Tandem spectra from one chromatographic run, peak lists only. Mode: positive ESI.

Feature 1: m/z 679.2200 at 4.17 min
123.076   59
161.090   56
199.131   112
219.134   64
221.074   59
312.032   64
337.101   577
338.110   232
340.123   61
365.132   1000
366.138   319
367.138   69
413.161   59
429.278   59
456.165   61
489.160   64
490.293   66
553.128   69
568.727   59
627.221   59
636.010   66
651.527   66

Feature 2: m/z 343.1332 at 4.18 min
105.032   573
106.036   71
123.001   42
124.079   43
124.984   43
134.884   51
149.065   49
158.059   45
163.074   1000
164.077   227
179.068   47
181.045   65
187.146   45
244.133   42
247.100   43
247.206   45
248.091   65
261.113   47
269.001   63
291.190   51
307.190   49
318.077   49

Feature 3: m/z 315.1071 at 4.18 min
105.031   401
106.033   68
125.087   89
136.092   80
149.058   1000
149.101   68
149.906   89
150.060   114
163.077   71
171.032   71
176.064   80
177.088   194
181.063   77
203.104   65
243.208   68
246.101   65
249.076   65
263.163   117
280.212   71
285.166   71
295.223   71
313.159   123

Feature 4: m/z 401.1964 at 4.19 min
123.010   124
125.058   124
129.050   129
157.116   119
163.074   204
171.103   119
201.110   1000
202.107   119
210.119   124
219.122   119
227.132   124
229.087   124
229.139   179
238.153   119
245.135   139
273.171   179
274.171   159
279.158   119
293.203   229
303.175   134
365.197   119
382.290   129

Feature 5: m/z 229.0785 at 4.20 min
78.017   324
95.083   324
105.029   394
109.105   366
111.042   479
123.113   338
133.050   380
149.056   563
151.108   409
159.029   718
167.143   352
177.046   352
185.009   1000
187.118   451
201.944   366
202.064   775
208.124   465
209.122   409
211.091   493
220.003   394
221.026   803
227.121   535

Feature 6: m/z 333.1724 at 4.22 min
91.057   85
95.085   71
101.060   90
105.032   156
115.073   878
116.078   175
129.052   206
137.096   66
149.058   1000
150.061   106
183.100   119
201.110   563
239.093   66
243.144   87
273.166   122
285.176   69
286.245   71
315.173   217
315.268   74
316.178   85
331.120   77
331.178   90

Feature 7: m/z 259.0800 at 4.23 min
102.974   523
105.032   500
113.092   478
126.011   478
129.053   682
137.091   546
159.085   478
163.077   546
164.041   568
171.066   455
189.039   841
191.031   455
199.168   568
209.049   455
217.084   1000
227.053   523
236.096   523
237.222   455
239.059   546
243.082   455
257.062   455
257.093   523

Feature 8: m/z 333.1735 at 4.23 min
105.031   267
115.074   244
137.059   82
148.117   65
149.058   1000
151.061   68
157.066   68
165.059   65
177.086   216
183.104   74
193.001   85
193.123   74
195.098   119
201.108   213
202.068   80
202.111   77
218.998   85
227.146   71
232.090   88
236.100   119
273.167   111
291.112   68

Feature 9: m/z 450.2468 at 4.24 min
125.095   132
126.096   70
179.041   85
189.103   73
208.104   70
208.991   70
213.043   99
227.061   64
227.127   409
245.136   1000
246.139   254
256.087   64
261.097   73
263.125   64
271.157   76
294.105   76
333.173   96
355.662   91
397.217   184
398.230   82
415.228   875
416.244   82

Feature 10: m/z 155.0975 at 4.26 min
94.074   73
95.048   124
95.084   151
101.060   62
105.031   51
105.066   59
107.085   68
109.063   65
109.099   1000
110.103   181
111.057   62
113.058   62
124.039   54
127.004   68
137.095   200
138.098   59
143.082   57
147.030   43

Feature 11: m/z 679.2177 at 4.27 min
153.087   44
158.082   37
242.998   45
245.126   39
266.077   44
322.960   42
337.103   492
338.105   168
339.928   37
354.205   44
363.214   49
365.133   1000
366.138   232
367.143   72
369.017   37
379.231   47
449.245   39
480.569   47
486.155   37
495.152   44
545.198   40
599.156   40

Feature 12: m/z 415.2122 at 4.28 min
103.055   143
109.103   143
125.093   345
157.098   149
171.098   678
186.117   137
189.110   512
190.116   280
199.075   137
223.172   143
227.126   1000
230.078   161
235.126   173
263.109   173
267.110   512
319.117   167
353.102   149
379.250   226
397.220   738
399.227   292
413.173   149
413.237   256

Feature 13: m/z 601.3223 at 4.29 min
91.054   66
107.047   601
133.062   101
189.123   282
245.069   66
261.110   320
262.114   127
283.167   1000
284.169   218
300.023   76
335.175   79
361.203   70
365.132   725
366.137   130
367.141   120
369.250   82
402.135   85
441.107   70
529.794   73
554.213   70
578.025   82
586.575   111

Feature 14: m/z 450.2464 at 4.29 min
93.066   33
97.100   51
125.094   68
161.113   34
171.099   46
189.110   83
227.125   568
228.129   62
229.090   36
245.064   35
245.137   469
246.141   126
334.102   38
341.197   38
397.220   240
398.226   43
415.230   1000
416.233   158
417.237   66
433.256   47
448.254   35
450.251   43

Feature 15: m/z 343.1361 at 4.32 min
99.045   57
105.032   550
127.000   47
129.022   59
135.117   59
136.961   51
138.092   51
148.987   51
149.092   70
157.123   55
163.074   1000
164.075   161
167.106   49
181.045   53
189.081   85
198.030   47
201.077   47
218.196   47
291.190   51
297.202   51
306.184   47
341.224   62

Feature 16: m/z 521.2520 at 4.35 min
127.134   85
159.096   85
160.989   92
184.069   146
184.118   99
191.144   88
201.074   204
215.015   129
228.070   88
237.097   129
249.123   88
308.107   88
319.188   136
355.175   119
374.976   109
377.158   170
378.165   126
395.172   1000
396.174   156
397.181   112
507.505   92
519.322   119

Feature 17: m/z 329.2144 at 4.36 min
105.032   318
135.085   102
138.997   99
149.057   1000
149.130   194
151.108   145
153.129   102
155.100   219
156.110   138
173.116   134
217.078   95
231.218   102
260.073   88
261.107   131
275.199   230
277.217   180
293.150   88
293.209   682
294.212   194
295.226   420
311.215   279
312.217   127

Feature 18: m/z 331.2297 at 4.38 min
97.988   36
105.031   141
106.071   36
119.080   44
127.112   41
136.115   36
149.058   1000
150.059   79
190.120   38
193.126   43
211.135   38
236.090   44
237.108   55
241.191   38
245.091   43
253.985   43
255.143   44
288.290   40
289.130   38
293.202   62
295.182   46
295.227   109

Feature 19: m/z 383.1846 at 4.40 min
105.030   613
149.128   677
159.086   742
161.060   645
175.073   613
181.029   645
191.144   613
197.114   677
209.066   710
243.051   613
255.083   774
278.153   677
283.232   645
288.098   710
289.175   968
315.130   710
329.211   774
363.144   645
363.209   645
364.214   806
368.231   710
381.144   1000

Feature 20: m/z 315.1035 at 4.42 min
105.032   302
113.095   55
123.045   81
124.082   59
148.117   50
149.058   1000
150.061   159
151.067   50
155.069   52
163.108   50
177.090   143
183.143   52
187.092   59
215.015   52
227.056   50
227.140   64
228.076   52
241.148   55
260.227   55
273.070   57
295.219   62
313.153   185

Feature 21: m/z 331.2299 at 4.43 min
105.031   361
109.099   86
113.093   111
123.116   63
125.056   61
132.093   56
139.122   58
149.057   1000
150.060   258
151.096   58
177.088   61
185.112   61
199.072   66
242.159   63
264.135   66
271.226   58
277.213   159
293.215   207
294.218   129
295.221   71
311.064   76
328.241   63

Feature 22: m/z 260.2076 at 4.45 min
88.077   77
95.085   65
106.084   1000
107.044   60
107.086   68
139.072   99
158.943   65
199.109   62
199.167   278
200.019   68
200.168   128
211.060   68
213.139   62
217.081   68
227.155   62
228.082   71
229.083   65
242.150   65
242.209   77
243.221   88
245.066   62
258.073   62

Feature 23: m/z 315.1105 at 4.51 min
105.032   325
106.035   122
107.052   56
107.081   51
109.067   69
123.076   53
129.056   63
133.066   56
149.058   1000
150.059   142
177.083   96
207.081   74
212.075   53
216.101   56
219.063   53
221.119   53
223.083   69
233.182   71
238.080   63
280.232   56
306.671   69
313.163   99

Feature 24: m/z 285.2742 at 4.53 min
111.076   25
240.230   1000
241.233   134
242.235   31

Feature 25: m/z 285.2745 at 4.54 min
106.084   62
113.058   63
133.103   23
158.082   21
187.177   23
190.096   25
201.089   23
203.149   28
227.077   22
230.123   25
237.102   23
240.230   1000
241.234   187
242.232   39
268.831   22
274.718   21
276.153   22

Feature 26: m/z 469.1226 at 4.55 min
107.098   556
121.022   467
145.063   489
151.116   467
177.086   556
182.058   489
199.114   511
209.112   511
217.080   489
231.098   511
243.137   578
244.062   511
259.144   534
261.105   467
269.193   467
310.194   556
321.223   534
348.184   489
433.293   578
466.250   1000
467.245   1000
467.325   489

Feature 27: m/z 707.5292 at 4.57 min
105.034   115
127.110   103
167.062   99
206.118   107
233.133   111
240.227   193
241.235   103
262.211   99
273.106   99
285.069   111
287.164   111
301.071   95
343.292   132
364.248   99
365.134   1000
365.276   457
366.142   354
367.143   123
378.244   99
539.725   119
550.858   99
582.676   123

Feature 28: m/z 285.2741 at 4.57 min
106.082   126
131.049   144
154.053   132
155.104   144
160.987   126
195.098   120
200.134   120
201.213   120
205.161   150
209.043   144
215.182   132
221.110   114
227.110   174
231.173   138
234.212   114
240.231   1000
241.230   377
243.048   108
263.083   138
269.063   120
279.072   114
283.148   174

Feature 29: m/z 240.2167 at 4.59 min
105.031   1000
106.036   391
141.087   200
147.031   181
163.072   914
168.985   200
171.113   267
174.130   181
177.163   200
195.189   295
203.178   248
208.101   190
232.820   286
237.985   190

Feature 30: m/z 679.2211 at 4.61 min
109.985   65
141.108   68
149.094   86
211.968   62
271.059   68
281.087   68
283.162   80
301.147   71
337.103   720
338.110   161
349.064   74
363.133   65
365.132   1000
366.133   360
389.113   77
485.226   74
499.253   68
502.568   77
580.010   74
581.990   68
608.693   65
623.214   65

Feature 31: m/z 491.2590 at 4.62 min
101.058   65
111.043   136
129.053   34
201.109   201
202.113   21
273.168   1000
274.170   85
291.177   26
401.214   819
402.217   151
403.218   20
473.272   388
474.275   96
475.278   27

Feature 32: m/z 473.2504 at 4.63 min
101.057   105
111.043   248
119.083   52
129.053   44
183.100   99
201.110   527
202.114   34
227.123   79
245.137   56
255.158   191
265.121   44
267.123   33
273.166   100
274.169   55
327.207   70
329.151   36
383.206   50
401.214   1000
402.217   182
403.215   68
453.258   68
455.266   52

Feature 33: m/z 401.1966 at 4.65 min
91.050   181
101.060   259
108.054   198
111.044   690
129.051   285
153.088   216
183.101   302
189.113   207
193.084   198
201.109   1000
202.111   267
210.053   181
225.089   224
227.124   397
228.127   310
229.089   241
251.053   181
265.116   302
272.124   233
273.165   457
283.188   190
399.234   655

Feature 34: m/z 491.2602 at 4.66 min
101.058   104
102.062   26
111.042   181
129.054   38
183.099   26
201.109   319
202.117   40
273.168   1000
274.172   258
291.177   29
401.214   855
402.217   226
403.220   57
454.333   20
473.272   455
474.275   167
475.281   44

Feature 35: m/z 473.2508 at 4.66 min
101.060   84
111.044   231
129.055   128
135.080   88
183.098   198
197.077   88
201.112   586
223.125   114
247.137   88
255.158   179
261.106   99
265.119   333
273.165   179
297.063   132
356.893   92
373.100   95
379.142   88
401.216   1000
402.216   198
403.207   92
427.110   99
435.148   95

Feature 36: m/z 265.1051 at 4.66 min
105.038   366
107.906   280
111.045   268
141.174   293
147.030   317
167.006   268
181.998   280
183.100   280
189.001   280
191.100   305
203.021   488
212.075   317
221.030   463
223.092   366
229.090   1000
231.173   305
239.050   280
247.128   402
247.253   293
248.134   293
249.148   280
257.067   390

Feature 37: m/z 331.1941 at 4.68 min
105.031   308
124.991   68
147.112   65
149.057   1000
150.062   234
153.090   83
171.095   105
179.036   71
189.108   283
205.984   77
218.064   71
218.096   71
224.082   68
226.224   71
259.198   68
262.190   74
264.129   71
279.193   166
280.188   86
282.129   74
295.180   71
295.227   83

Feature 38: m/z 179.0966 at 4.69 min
97.990   69
103.052   87
104.895   35
105.031   134
105.072   39
106.073   39
107.071   39
112.966   44
115.052   129
115.963   37
117.069   57
118.077   168
123.042   1000
124.047   106
124.991   45
129.019   59
139.019   47
146.072   65
156.061   42
161.094   497
162.095   176
177.089   79

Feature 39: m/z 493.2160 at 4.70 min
105.073   252
139.072   263
161.093   536
201.108   484
217.096   326
223.095   295
235.119   274
249.104   263
271.081   389
273.166   1000
315.056   505
340.107   284
349.190   263
401.213   862
402.215   389
428.127   263
429.126   379
440.205   274
446.143   558
473.270   800
474.274   263
491.143   263

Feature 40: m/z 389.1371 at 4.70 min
105.031   437
111.047   324
127.072   296
149.021   296
149.060   1000
150.064   324
151.072   268
175.071   338
195.100   282
223.080   282
229.071   296
232.083   324
247.079   352
251.039   394
251.110   282
279.200   310
334.248   282
350.149   338
351.165   324
353.259   380
373.185   324
387.219   310

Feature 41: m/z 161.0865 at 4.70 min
91.049   177
105.033   1000
106.034   283
115.054   186
116.055   195
117.068   336
118.076   327
139.976   168
143.956   203
146.068   159
151.113   186
155.971   177
157.031   212

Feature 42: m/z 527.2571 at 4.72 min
115.054   463
143.106   648
161.095   426
163.108   519
179.105   408
183.103   555
197.010   444
229.080   426
230.071   408
261.097   408
265.092   463
277.215   444
302.103   463
337.052   444
370.137   519
371.197   481
397.246   444
406.216   481
407.696   426
493.269   648
495.321   1000
525.292   555

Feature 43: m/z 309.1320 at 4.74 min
91.051   432
103.054   542
115.053   551
119.047   509
129.067   636
131.048   924
133.062   763
137.058   1000
147.043   729
161.058   881
162.067   593
163.073   500
178.077   602
179.074   432
185.094   678
215.103   559
229.085   619
235.074   780
255.098   551
267.099   865
268.099   441
277.120   797

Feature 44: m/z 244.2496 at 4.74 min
113.059   846
123.113   808
171.095   769
172.040   923
181.048   846
190.049   1000
199.054   692
211.072   885
211.126   730
221.054   808
226.261   961

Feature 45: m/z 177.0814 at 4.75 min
105.032   1000
106.034   154
123.043   347
124.046   89
141.051   23
173.077   23
175.118   25

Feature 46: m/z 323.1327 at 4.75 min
105.032   226
106.037   22
123.042   27
177.090   1000
178.092   119
179.090   22
195.100   30
201.110   109

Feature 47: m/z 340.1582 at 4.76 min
105.032   254
123.044   21
163.074   113
177.089   1000
178.091   144
179.094   23
195.099   37
201.110   102
202.113   32
240.232   34
254.247   23
338.104   104

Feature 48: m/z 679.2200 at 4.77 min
165.127   58
194.967   72
207.070   58
244.155   66
245.128   61
269.056   61
313.202   61
337.103   791
338.107   196
341.178   64
365.133   1000
365.187   103
365.227   122
366.137   440
379.111   64
390.121   61
454.218   61
461.117   69
494.953   66
520.826   82
589.964   85
659.375   61

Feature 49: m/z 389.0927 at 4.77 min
105.068   500
123.025   404
149.022   481
162.129   462
163.072   462
177.092   442
192.030   404
193.159   385
217.081   404
253.140   423
273.031   1000
274.135   596
294.112   462
303.009   558
309.274   404
328.652   462
333.245   462
347.087   404
355.216   577
386.341   442
387.177   962
387.225   404

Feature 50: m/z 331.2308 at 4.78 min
105.034   239
127.109   42
137.098   40
148.115   40
149.057   1000
149.125   40
150.065   113
151.028   42
155.106   40
157.118   40
203.124   74
235.047   40
236.087   46
251.160   44
254.115   44
261.105   40
275.140   38
275.200   40
277.217   105
279.228   55
295.219   160
313.219   44

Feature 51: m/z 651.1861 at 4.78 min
141.086   47
179.001   54
207.035   61
247.084   54
261.106   54
286.056   47
288.145   52
296.158   52
307.154   49
321.208   54
329.052   65
335.214   79
337.103   1000
337.173   47
338.104   202
347.687   52
356.045   47
457.189   49
521.298   52
554.264   56
604.286   54
649.293   126

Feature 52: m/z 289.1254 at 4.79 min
111.044   690
117.068   690
133.096   758
147.115   758
156.098   862
157.859   1000
166.123   862
169.040   655
169.077   828
179.105   897
201.114   965
207.150   758
210.047   828
223.098   655
230.023   793
235.205   897
244.171   931
251.160   690
270.192   828
270.278   690
283.018   793
286.897   862

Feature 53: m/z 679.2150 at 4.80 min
109.100   53
125.096   47
185.093   51
205.157   45
229.032   43
267.087   47
304.211   43
306.142   43
335.218   107
336.220   85
337.102   422
338.109   136
339.102   49
363.212   64
365.134   1000
366.136   320
367.136   85
453.274   49
462.104   45
472.258   51
488.249   49
677.414   51

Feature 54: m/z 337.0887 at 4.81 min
143.108   61
145.096   66
164.112   69
171.097   61
173.012   78
173.973   75
174.017   61
183.135   66
221.048   63
261.180   63
266.142   63
267.035   63
273.099   72
274.191   78
275.156   63
293.210   61
294.958   63
298.065   66
314.086   61
315.042   69
325.226   69
335.217   1000

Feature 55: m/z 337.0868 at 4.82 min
109.098   57
141.079   62
143.108   60
150.067   50
160.989   48
163.054   50
179.001   60
185.093   60
191.103   60
192.102   57
197.009   55
207.093   64
208.141   64
216.060   67
219.095   62
238.110   57
257.974   50
262.145   62
275.202   62
304.985   64
317.163   55
335.217   1000

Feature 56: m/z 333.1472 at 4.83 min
105.032   268
106.036   52
126.105   55
148.013   43
149.058   1000
150.059   77
150.079   55
150.984   48
151.059   48
177.094   45
179.105   57
179.142   57
273.266   57
274.089   45
275.173   55
277.195   45
287.120   43
295.013   55
314.259   57
331.214   43

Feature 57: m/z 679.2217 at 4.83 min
105.032   39
155.146   44
197.091   48
209.049   37
293.178   43
297.874   43
335.218   69
336.195   39
336.234   50
337.103   644
338.105   132
358.077   43
365.133   1000
366.135   310
374.145   37
418.358   39
431.056   37
480.242   46
483.257   37
544.131   39
553.221   41
647.375   37

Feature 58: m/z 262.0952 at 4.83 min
89.039   792
109.098   792
121.101   834
127.074   750
139.007   917
147.105   875
174.101   1000
181.061   917
181.093   917
219.134   958
229.116   834
229.167   792
246.132   875
260.235   750

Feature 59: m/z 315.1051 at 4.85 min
105.032   332
120.992   43
125.093   49
133.036   49
141.087   45
149.057   1000
150.062   223
151.067   62
175.021   43
175.107   43
177.089   81
185.115   47
195.142   54
203.092   45
230.098   45
240.041   54
243.057   43
247.050   43
263.192   47
281.238   47
301.088   51
313.159   71

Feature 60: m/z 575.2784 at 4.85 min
143.063   97
143.108   86
160.919   86
226.134   86
228.137   104
245.136   86
261.105   384
261.155   90
262.112   116
271.170   93
277.177   101
333.129   97
335.226   90
337.027   93
337.102   1000
338.106   235
365.134   351
388.197   104
417.716   90
432.171   101
537.219   90
573.302   97

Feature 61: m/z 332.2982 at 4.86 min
105.032   302
106.036   82
107.085   58
109.101   56
123.038   44
125.093   47
131.087   44
149.058   1000
150.060   89
155.106   89
170.908   49
189.121   67
197.007   64
209.112   51
223.092   51
223.160   53
235.001   47
251.233   62
270.278   69
297.202   131
308.855   47
312.186   64

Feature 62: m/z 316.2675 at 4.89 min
105.032   435
106.036   56
135.115   97
149.058   1000
149.092   48
150.060   213
151.072   48
153.122   63
163.042   56
177.086   75
178.996   60
186.123   48
207.087   51
226.263   53
241.089   48
243.021   51
260.134   51
279.191   75
280.200   65
281.215   48
301.091   48
301.136   51

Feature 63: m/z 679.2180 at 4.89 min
107.081   48
195.095   45
212.113   48
241.111   50
253.004   45
275.047   50
293.114   48
310.913   45
335.214   58
337.102   667
338.107   145
345.164   45
363.220   45
365.133   1000
366.138   233
369.254   50
372.067   63
399.242   52
405.211   45
411.091   50
588.179   54
591.806   48

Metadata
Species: Homo sapiens
Instrument: maXis
This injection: material: skin swab
Dataset: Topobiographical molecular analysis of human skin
